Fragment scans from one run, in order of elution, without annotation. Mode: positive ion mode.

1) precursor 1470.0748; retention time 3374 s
603.6355   8%, 682.3632   5%, 708.6282   5%, 734.6079   75%, 735.6829   100%, 736.5995   65%
744.5750   16%, 748.7126   16%, 749.5676   27%, 750.6121   15%, 788.4652   5%, 917.7894   10%
918.8361   26%, 1329.1677   5%, 1411.0444   4%, 1425.8163   7%, 1426.4264   4%, 1452.1307   4%

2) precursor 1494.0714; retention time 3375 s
706.5880   7%, 707.5420   15%, 708.5354   4%, 734.5765   100%, 735.7013   4%, 748.5416   12%
750.5395   2%, 760.5977   97%, 761.3317   5%, 768.5293   2%, 774.6847   16%, 786.6885   6%
787.6854   14%, 788.6809   9%, 801.8319   4%, 917.7853   6%, 943.6759   7%, 1435.1227   9%

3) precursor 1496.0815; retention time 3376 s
734.6266   46%, 735.5912   85%, 736.5498   39%, 748.6864   10%, 749.7010   4%, 750.8611   9%
760.6205   47%, 761.6849   100%, 762.6282   54%, 774.7485   4%, 775.6824   20%, 776.6500   7%
788.8633   7%, 885.6907   4%, 919.7310   4%, 943.6486   4%, 944.6840   17%, 1437.3280   4%

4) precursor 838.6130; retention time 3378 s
184.0221   100%, 185.0267   25%, 185.9853   11%, 653.6089   2%

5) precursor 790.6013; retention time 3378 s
120.9652   10%, 124.9991   5%, 141.0138   2%, 164.0071   17%, 184.0717   100%, 185.0751   43%
186.0762   39%, 187.0795   10%, 196.7991   2%, 269.9404   2%, 341.3061   4%, 627.5296   9%
649.5109   42%, 747.4882   5%

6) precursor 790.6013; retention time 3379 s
183.9735   32%, 185.0669   15%, 186.0457   13%, 186.9864   6%, 605.5735   53%, 606.2687   2%
649.5036   91%, 650.6210   8%, 667.5001   3%, 747.4960   100%, 748.5188   11%

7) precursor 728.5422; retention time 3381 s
184.0119   3%, 363.2683   17%, 364.2281   84%, 365.2472   100%, 366.2311   48%, 587.5549   28%
669.4886   3%, 710.5078   27%

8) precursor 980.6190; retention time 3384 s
281.1132   6%, 374.1151   6%, 398.2830   4%, 429.1559   13%, 506.3203   7%, 593.5966   5%
634.4680   5%, 723.1256   6%, 754.4604   5%, 786.7926   100%, 840.0044   5%, 846.5660   6%
847.7048   4%, 849.5421   4%, 852.8027   5%, 906.3566   6%, 946.8193   8%, 962.7107   13%

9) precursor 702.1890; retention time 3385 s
99.1341   4%, 134.0229   4%, 152.0735   5%, 168.1743   5%, 185.1259   4%, 192.8616   4%
233.2966   4%, 237.0774   100%, 238.0784   26%, 239.0739   37%, 243.7418   5%, 280.7768   6%
307.3336   4%, 341.2746   4%, 374.8266   4%, 612.0944   4%, 676.3685   4%, 697.1648   4%

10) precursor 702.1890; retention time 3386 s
207.0006   6%, 208.0193   3%, 209.0051   2%, 223.0911   2%, 237.0011   100%, 237.9887   34%
238.9829   41%, 311.0408   13%, 312.0628   5%, 313.0632   8%, 355.0599   4%, 356.0545   3%
357.0428   6%, 385.1216   6%, 386.1415   3%, 387.0398   6%, 431.0462   7%, 685.2477   3%

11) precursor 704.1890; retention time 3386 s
124.9985   4%, 184.0717   100%, 185.0756   2%, 237.0774   44%, 238.0777   22%, 239.0738   33%
240.0753   5%, 241.0704   4%

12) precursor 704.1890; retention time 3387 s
184.0335   100%, 185.1120   5%, 207.0373   7%, 209.0126   5%, 237.0509   79%, 238.0501   48%
239.0521   92%, 240.0506   21%, 241.0528   16%, 311.0952   11%, 312.0965   7%, 313.0670   16%
314.1566   6%, 357.0917   5%, 387.1149   6%, 389.1950   7%, 685.6279   8%, 686.5616   7%

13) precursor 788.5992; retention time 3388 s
184.0144   100%, 185.0085   29%, 186.0037   12%

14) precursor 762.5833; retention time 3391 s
183.9846   100%, 185.0032   28%, 185.9928   10%

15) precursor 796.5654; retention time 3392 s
184.0377   23%, 627.6639   24%, 653.6677   8%, 654.6309   14%, 655.5837   100%, 656.3495   5%

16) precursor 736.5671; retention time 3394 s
184.0718   100%, 185.0754   24%, 186.0760   11%

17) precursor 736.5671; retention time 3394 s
184.0270   100%, 185.0174   28%, 186.0461   11%

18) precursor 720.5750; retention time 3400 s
124.9991   3%, 184.0721   100%, 185.0756   24%, 186.0763   10%

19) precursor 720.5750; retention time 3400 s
184.0284   100%, 185.0036   27%, 185.9792   10%, 478.3105   2%, 479.3152   5%, 480.3074   6%
579.5038   3%

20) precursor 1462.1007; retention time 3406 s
677.5815   30%, 718.8120   77%, 719.6470   50%, 735.7887   23%, 744.6057   100%, 745.7426   42%
758.3644   8%, 759.8374   30%, 760.6155   31%, 762.1316   6%, 785.6547   7%, 786.5504   23%
859.6521   9%, 901.8235   12%, 912.6837   15%, 928.7302   18%, 1247.0337   8%, 1404.4052   30%

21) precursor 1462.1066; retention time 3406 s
603.6461   12%, 650.5121   23%, 676.6204   13%, 679.7180   17%, 718.0422   51%, 718.7433   100%
719.5212   13%, 743.9153   17%, 744.7663   60%, 746.5867   14%, 758.7269   13%, 760.6066   28%
761.4921   17%, 786.6228   13%, 885.8591   15%, 901.8627   20%, 1402.9484   20%, 1404.8160   12%

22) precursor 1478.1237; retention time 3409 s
718.5641   85%, 719.4681   3%, 732.5853   12%, 760.5885   100%, 774.5934   14%, 901.6423   6%
943.6522   9%, 1419.0752   5%

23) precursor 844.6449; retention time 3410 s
184.0327   8%, 659.5708   100%, 660.2892   3%, 661.3130   3%, 703.5415   55%, 786.5825   16%
826.6090   10%

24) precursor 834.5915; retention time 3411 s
184.0489   76%, 267.0201   6%, 281.0830   4%, 341.0759   6%, 355.0877   19%, 371.0903   24%
429.0597   14%, 445.1665   12%, 446.8380   5%, 651.5572   14%, 774.6011   3%, 775.5375   100%
776.5519   4%

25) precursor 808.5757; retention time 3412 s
183.9984   11%, 625.5306   19%, 653.5640   6%, 667.5681   5%, 749.4868   100%, 750.5289   3%

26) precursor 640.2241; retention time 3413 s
207.0204   3%, 237.0275   100%, 237.7871   3%, 311.0641   14%, 355.0437   4%, 371.0736   14%
385.0777   7%, 445.1566   2%, 459.1871   5%, 519.1284   2%, 533.1379   4%

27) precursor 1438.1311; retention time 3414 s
718.5829   54%, 719.5454   100%, 720.5439   56%, 732.6251   9%, 733.5812   15%, 734.6030   7%
901.6434   3%, 902.7168   9%, 903.6925   5%, 1379.1263   6%

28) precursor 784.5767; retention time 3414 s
184.0163   100%, 185.0058   4%, 600.6703   2%, 628.6215   3%, 629.6477   11%, 642.5688   5%
643.5853   23%, 724.5356   11%, 725.5725   10%, 766.6307   4%

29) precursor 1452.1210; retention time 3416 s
718.5317   100%, 719.5784   3%, 720.6144   2%, 732.6844   14%, 733.6455   3%, 734.5632   96%
735.3029   3%, 748.6370   14%, 901.5862   4%, 917.6135   9%, 1393.1422   7%

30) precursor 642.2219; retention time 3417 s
237.0439   100%, 238.0579   40%, 239.0518   58%, 285.2942   6%, 311.1170   12%, 312.1140   5%
313.1052   11%, 339.3474   5%, 357.0765   4%, 371.0701   14%, 372.1590   5%, 373.0716   15%
385.1876   5%, 387.1717   7%, 461.1440   7%, 521.2673   5%, 623.5496   8%, 624.5527   7%

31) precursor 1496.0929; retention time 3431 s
603.5809   13%, 720.6635   15%, 734.6500   38%, 735.5878   81%, 736.7076   54%, 744.6536   7%
748.5382   16%, 749.6429   16%, 752.6479   8%, 760.6091   51%, 761.6395   100%, 762.5871   55%
774.6212   9%, 775.7626   22%, 776.6979   18%, 918.7526   9%, 944.6887   7%, 945.7672   8%

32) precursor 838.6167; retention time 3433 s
183.9898   100%, 184.9883   12%, 186.0516   4%, 653.5375   10%, 697.6406   2%

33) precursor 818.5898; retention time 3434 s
184.0247   100%, 508.4496   3%, 550.4447   13%, 633.6245   21%, 677.6384   6%, 758.5428   7%
759.5431   11%, 760.6077   10%, 800.6377   5%

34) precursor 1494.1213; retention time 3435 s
718.6337   35%, 719.5869   51%, 720.6611   38%, 732.5691   6%, 733.5596   11%, 734.5491   94%
748.5876   7%, 760.5546   100%, 774.6217   48%, 775.5952   75%, 776.5503   55%, 786.6658   7%
787.6042   7%, 788.5862   13%, 789.6323   9%, 790.6233   8%, 917.7921   7%, 1435.0583   14%

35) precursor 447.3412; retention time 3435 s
85.0876   17%, 99.0456   16%, 141.0414   70%, 149.0734   4%, 289.0183   100%, 307.1436   32%
431.1492   4%

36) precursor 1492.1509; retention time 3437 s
706.5603   6%, 718.5773   88%, 732.5414   14%, 734.6158   2%, 758.6707   2%, 760.6770   3%
774.5991   100%, 775.5757   3%, 786.6798   7%, 788.6292   15%, 901.6353   5%, 957.6877   8%
1433.1154   7%

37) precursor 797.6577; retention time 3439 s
184.0192   85%, 185.0169   13%, 185.9514   4%, 414.3531   9%, 505.1534   4%, 629.5856   3%
657.5708   41%, 658.4946   3%, 675.5024   10%, 739.6428   4%, 755.4805   100%, 756.4784   11%
780.6377   14%

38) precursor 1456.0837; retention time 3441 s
703.6821   10%, 718.6323   10%, 719.6122   12%, 720.6722   74%, 721.7183   100%, 722.7104   22%
734.7320   30%, 735.6842   40%, 736.5997   44%, 737.5514   23%, 738.5688   25%, 748.5598   14%
749.8512   7%, 750.8481   17%, 843.0282   9%, 846.5651   8%, 920.7686   12%, 1126.8306   13%

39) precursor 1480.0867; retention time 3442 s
718.5126   41%, 719.5415   61%, 720.5760   65%, 732.7570   15%, 734.6393   16%, 735.6737   18%
736.6705   13%, 744.6901   13%, 745.7225   27%, 746.6881   12%, 760.6296   67%, 761.6482   100%
762.6462   54%, 774.6411   28%, 775.6813   12%, 776.7182   16%, 945.7195   11%, 1421.2355   16%

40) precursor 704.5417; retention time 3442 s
95.0846   4%, 184.0718   100%, 185.0756   6%, 266.2815   4%, 267.2853   4%, 313.2714   11%
314.2750   13%, 315.2777   10%, 339.2866   66%, 340.2899   99%, 341.2931   70%, 364.2588   12%
365.2614   16%, 366.2639   8%, 686.5318   5%

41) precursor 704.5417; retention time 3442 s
184.0502   10%, 314.3475   3%, 339.2543   16%, 340.2691   29%, 341.2485   18%, 364.2421   67%
365.2411   100%, 366.2205   61%, 390.2519   9%, 391.2817   17%, 392.2535   11%, 535.5409   8%
685.5980   3%, 686.5468   35%

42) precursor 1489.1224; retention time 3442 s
707.7085   3%, 718.6245   21%, 719.6011   23%, 732.8153   5%, 744.6000   86%, 745.6766   100%
758.6013   14%, 759.6260   11%, 769.9843   4%, 770.7048   26%, 771.6821   51%, 785.7075   6%
786.6436   3%, 901.7742   14%, 927.8744   4%, 928.8281   8%, 954.7404   3%, 1430.0181   3%

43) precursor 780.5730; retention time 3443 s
184.0701   3%, 386.2863   2%, 388.3751   3%, 389.3310   17%, 390.2842   81%, 391.2751   100%
392.2727   46%, 393.2939   7%, 394.2610   7%, 395.2733   5%, 611.6399   4%, 639.4703   7%
721.6301   3%, 762.5477   26%

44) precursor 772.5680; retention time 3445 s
184.0718   100%, 185.0755   15%, 186.0764   3%, 629.5449   4%, 630.5480   5%, 631.5522   46%

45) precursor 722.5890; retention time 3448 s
124.9989   2%, 184.0719   100%, 185.0755   25%, 186.0762   12%

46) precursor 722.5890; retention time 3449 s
184.0085   100%, 185.0013   31%, 186.0050   14%

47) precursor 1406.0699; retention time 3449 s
339.2687   16%, 340.3068   12%, 364.2015   39%, 365.1913   27%, 366.2514   4%, 561.5722   12%
562.5482   16%, 563.5656   10%, 684.6258   4%, 685.5746   5%, 686.5693   4%, 702.6692   66%
703.4913   100%, 704.4930   55%, 924.8567   5%, 925.7334   21%, 926.7849   29%, 951.6812   3%

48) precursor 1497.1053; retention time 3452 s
543.5536   31%, 653.5517   38%, 704.5519   32%, 720.7915   48%, 721.7222   60%, 722.7335   51%
723.7062   85%, 734.5935   14%, 735.6033   25%, 763.8721   37%, 768.8467   17%, 777.6694   100%
790.8854   24%, 795.6627   17%, 796.8077   41%, 920.7742   19%, 960.8650   16%, 1439.2566   34%

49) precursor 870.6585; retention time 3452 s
184.0576   16%, 288.1674   5%, 606.6503   2%, 684.6639   5%, 685.6910   100%, 686.8988   2%
711.6003   3%, 729.5991   40%, 730.6306   3%, 811.4871   10%, 812.5935   73%, 813.3737   4%
827.6232   2%, 852.6113   11%, 853.9562   2%

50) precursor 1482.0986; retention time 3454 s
720.7925   100%, 721.6033   88%, 722.6841   68%, 734.8221   18%, 735.7559   14%, 736.7262   6%
748.5121   27%, 760.5560   52%, 761.6241   80%, 762.6542   87%, 764.6001   9%, 774.6929   8%
775.6697   23%, 776.7208   17%, 943.6802   6%, 944.8717   12%, 945.7649   14%, 1423.1696   13%

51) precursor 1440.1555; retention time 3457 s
718.5667   3%, 719.7146   8%, 720.5841   100%, 721.5788   10%, 722.5718   4%, 734.5757   17%
903.6987   8%, 1381.0358   4%

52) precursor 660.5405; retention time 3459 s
294.1699   4%, 311.1794   4%, 312.1855   5%, 313.2157   26%, 314.2085   36%, 315.2371   19%
337.1986   5%, 363.3045   4%, 385.2468   2%, 386.1729   3%, 387.2538   3%, 625.5178   14%
643.5064   100%, 644.5064   2%

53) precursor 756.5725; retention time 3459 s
124.9991   3%, 146.9806   42%, 184.0717   100%, 339.2821   3%, 359.3104   3%, 360.3120   3%
441.2369   2%, 551.4988   19%, 573.4812   31%, 613.5493   3%, 614.5515   10%, 615.5566   65%
697.4723   24%, 709.8508   2%, 716.0112   2%

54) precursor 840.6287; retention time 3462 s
184.0175   100%, 185.0089   30%, 186.0054   10%, 655.7034   43%, 781.6326   5%, 822.6699   2%

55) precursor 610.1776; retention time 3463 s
149.0437   16%, 167.0542   5%, 221.0825   25%, 225.0411   2%, 239.0930   15%, 281.0488   12%
285.0074   32%, 299.0592   21%, 344.9736   6%, 355.0672   100%, 400.9812   11%, 415.0337   10%
418.9915   9%

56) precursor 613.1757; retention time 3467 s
149.0434   26%, 221.0823   29%, 222.0829   21%, 223.0789   17%, 239.0927   18%, 285.0074   28%
286.0075   33%, 287.0045   28%, 288.0049   14%, 299.0595   18%, 300.0591   18%, 301.0564   19%
355.0670   37%, 356.0677   81%, 357.0646   91%, 358.0651   100%, 403.9800   14%, 418.0307   13%

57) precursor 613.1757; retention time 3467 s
221.0502   4%, 222.0986   4%, 223.1321   3%, 267.0076   3%, 281.1256   3%, 281.9268   4%
283.0334   5%, 355.0009   35%, 356.0367   73%, 356.9910   89%, 357.9883   100%, 358.9100   5%
372.0041   4%, 373.0522   3%, 374.1007   8%, 492.0044   2%, 580.1605   16%, 596.0374   10%

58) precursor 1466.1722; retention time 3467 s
718.6412   3%, 719.6028   4%, 720.5967   95%, 721.6279   10%, 722.6688   4%, 734.5887   18%
744.7424   3%, 745.6903   9%, 746.6284   100%, 747.6028   7%, 748.6526   4%, 760.6111   16%
903.7163   7%, 929.7362   7%, 1407.1110   8%

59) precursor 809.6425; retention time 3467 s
184.0225   100%, 184.8981   4%, 626.5380   3%, 668.6129   22%, 750.5996   14%, 751.6245   3%
791.6244   11%

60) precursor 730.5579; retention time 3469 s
118.1212   3%, 122.9782   3%, 157.2064   2%, 184.0715   100%, 210.7671   2%, 298.1249   2%
308.3622   3%, 339.2856   29%, 340.2896   49%, 341.2928   27%, 367.3077   4%, 390.2720   5%
391.2809   4%, 392.2792   4%, 395.7971   3%, 430.0370   2%, 559.7896   2%, 613.3022   2%

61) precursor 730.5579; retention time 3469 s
184.0037   5%, 339.2395   14%, 340.2528   22%, 341.3026   14%, 364.1807   7%, 365.2580   8%
366.2344   9%, 367.3045   3%, 390.2391   63%, 391.2433   100%, 392.2237   66%, 561.5404   8%
589.5011   10%, 712.5433   35%

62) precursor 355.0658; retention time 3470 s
103.0380   11%, 175.1411   4%, 266.9462   100%, 267.9632   5%, 269.1076   3%, 285.0166   8%
337.2625   3%, 339.1557   4%

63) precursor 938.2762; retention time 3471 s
124.9989   6%, 149.0428   4%, 165.0804   2%, 184.0716   100%, 225.0429   3%, 237.0770   18%
281.0470   6%, 285.0077   10%, 288.1329   16%, 299.0612   9%, 335.8498   2%, 341.0131   6%
355.0672   32%, 359.0254   17%, 464.3433   3%, 608.7350   2%, 838.7993   2%, 858.1284   3%

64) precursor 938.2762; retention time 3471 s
266.9546   6%, 280.9507   11%, 324.9807   3%, 341.0081   15%, 355.0356   49%, 371.0586   10%
429.0546   100%, 429.6978   2%, 445.1208   14%, 503.0580   11%, 519.1779   7%, 577.0912   3%
651.1039   7%, 878.5168   3%, 887.9603   5%, 889.0962   54%, 903.1766   25%

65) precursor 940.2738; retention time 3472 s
281.0433   11%, 288.1199   6%, 341.0160   20%, 343.0229   7%, 355.0221   46%, 356.0998   13%
356.9733   24%, 371.1201   12%, 429.0145   61%, 430.0999   32%, 431.1213   49%, 445.1030   8%
505.1382   12%, 653.1910   6%, 746.7157   9%, 890.1641   19%, 891.2441   100%, 905.2040   30%

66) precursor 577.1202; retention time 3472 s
148.9003   6%, 221.0394   100%, 239.2658   10%, 249.2564   5%, 265.2007   22%, 272.1799   5%
281.0163   39%, 295.2303   7%, 338.1086   7%, 341.0535   6%, 355.0521   98%, 356.3152   5%
415.0473   58%, 475.4923   6%, 489.0292   35%, 518.5700   5%, 558.5961   42%, 559.5404   27%

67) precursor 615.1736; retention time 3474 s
221.0577   3%, 222.0846   2%, 223.1611   4%, 282.0947   4%, 283.0644   4%, 284.0726   3%
355.0801   11%, 356.0116   30%, 357.0407   65%, 358.0465   100%, 359.0283   69%, 360.0233   67%
373.1598   5%, 374.1611   5%, 375.0236   5%, 376.1874   3%, 582.1437   17%, 598.2715   9%

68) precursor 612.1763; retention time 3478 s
149.0435   29%, 167.0542   11%, 221.0822   31%, 223.0790   12%, 239.0928   24%, 281.0482   15%
285.0076   40%, 286.0080   16%, 287.0048   27%, 299.0591   19%, 300.0584   13%, 301.0548   17%
355.0670   61%, 356.0674   38%, 357.0652   100%, 402.9786   13%, 417.0290   11%, 420.9889   15%

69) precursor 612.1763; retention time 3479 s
221.0669   3%, 223.1064   2%, 268.9734   2%, 281.0572   4%, 283.0696   5%, 355.0266   59%
356.0404   35%, 357.0294   100%, 357.8381   3%, 371.0959   3%, 372.1087   3%, 373.0996   5%
579.1927   12%, 595.1854   5%

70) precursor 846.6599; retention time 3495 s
184.0755   66%, 287.0994   2%, 547.5283   2%, 661.6449   14%, 687.6838   8%, 704.5582   3%
705.5846   100%, 706.4176   2%, 767.7595   3%, 787.5510   18%, 788.6533   61%, 828.6238   8%

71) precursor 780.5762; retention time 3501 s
387.3481   4%, 388.2426   9%, 389.2229   6%, 392.2216   14%, 393.2304   18%, 394.2510   10%
639.5425   100%, 762.5432   7%

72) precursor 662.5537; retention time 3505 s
313.2757   8%, 314.2950   13%, 315.2607   7%, 339.2998   3%, 340.2753   4%, 341.2722   3%
387.2085   4%, 388.2873   8%, 389.3828   6%, 627.5559   14%, 644.7383   7%, 645.5580   100%
646.4122   2%

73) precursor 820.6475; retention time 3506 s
183.9676   50%, 677.7727   12%, 678.6718   9%, 679.5610   100%, 680.4840   5%, 697.6421   4%
761.4576   17%, 762.6403   9%, 776.5311   6%, 777.4888   39%, 790.5872   3%, 802.5734   9%

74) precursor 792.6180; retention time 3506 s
124.9990   3%, 184.0717   100%, 185.0754   36%, 186.0760   38%, 187.0796   8%, 264.2664   5%
265.2696   5%

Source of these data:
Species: Mus musculus
Study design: Lipidomics of mouse lungs during normal postnatal development, comparing post-natal day 7, day 14 and adult animals. Lipid fractions from a modified Folch extraction were analysed by LC-MS/MS.
Preparation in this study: Modified Folch chloroform-methanol-water extraction; lipid layer in methanol; nanoUPLC HSS T3 column, 90 min gradient; Velos Orbitrap, HCD and CID, positive mode.
Method: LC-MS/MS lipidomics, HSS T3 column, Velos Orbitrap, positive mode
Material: lung
Strain: C57BL/6J
Study: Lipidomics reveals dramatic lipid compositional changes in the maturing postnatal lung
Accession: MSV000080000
